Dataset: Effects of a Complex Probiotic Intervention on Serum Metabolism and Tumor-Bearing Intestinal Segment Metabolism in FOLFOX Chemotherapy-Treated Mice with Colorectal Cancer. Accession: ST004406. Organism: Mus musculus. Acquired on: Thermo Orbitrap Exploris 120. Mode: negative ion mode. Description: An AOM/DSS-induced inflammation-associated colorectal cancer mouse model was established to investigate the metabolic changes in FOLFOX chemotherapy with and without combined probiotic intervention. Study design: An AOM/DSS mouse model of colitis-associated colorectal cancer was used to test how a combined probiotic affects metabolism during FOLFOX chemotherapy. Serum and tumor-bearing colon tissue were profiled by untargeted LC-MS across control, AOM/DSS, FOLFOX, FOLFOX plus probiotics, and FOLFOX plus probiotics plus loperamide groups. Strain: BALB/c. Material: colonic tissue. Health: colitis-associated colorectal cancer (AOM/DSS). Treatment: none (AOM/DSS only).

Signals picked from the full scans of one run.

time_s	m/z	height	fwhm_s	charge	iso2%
202	634.976	9.3e4	4	-	-
202	745.501	9.2e4	3	-	-
202	700.955	7.9e4	10	-	-
203	633.033	6.0e5	13	1	-
203	191.066	4.2e5	3	-	-
203	216.098	3.8e5	3	-	-
203	565.967	3.7e5	8	-	-
203	434.947	3.0e5	13	-	-
203	844.961	2.3e5	11	-	-
203	553.986	1.6e5	7	2	-
203	546.472	1.3e5	10	-	-
203	903.003	1.0e5	11	-	-
203	860.992	9.7e4	11	-	-
203	270.941	9.1e4	12	-	-
203	254.006	8.9e4	5	-	-
203	698.451	7.9e4	4	-	-
203	551.030	8.3e5	14	1	-
203	545.970	4.3e5	9	-	-
203	639.953	3.0e5	7	1	-
203	622.914	3.0e5	10	-	-
203	606.968	2.4e5	8	-	-
203	411.989	2.4e5	14	-	-
203	821.000	2.4e5	11	-	-
203	651.935	2.0e5	9	-	-
203	668.975	1.8e5	9	-	-
203	483.964	1.7e5	8	-	-
203	926.964	1.7e5	8	-	-
203	647.970	1.6e5	7	-	-
203	692.936	1.5e5	7	-	-
203	715.036	1.4e5	7	-	-
203	505.471	1.1e5	8	-	-
203	733.937	1.0e5	7	-	-
203	950.926	9.4e4	7	-	-
203	495.944	8.6e4	6	-	-
203	198.049	8.4e4	3	-	-
203	592.026	8.0e4	11	-	-
204	220.118	7.1e5	3	-	-
204	696.987	4.5e5	11	1	-
204	346.017	2.5e5	15	-	-
204	533.986	2.4e5	10	-	-
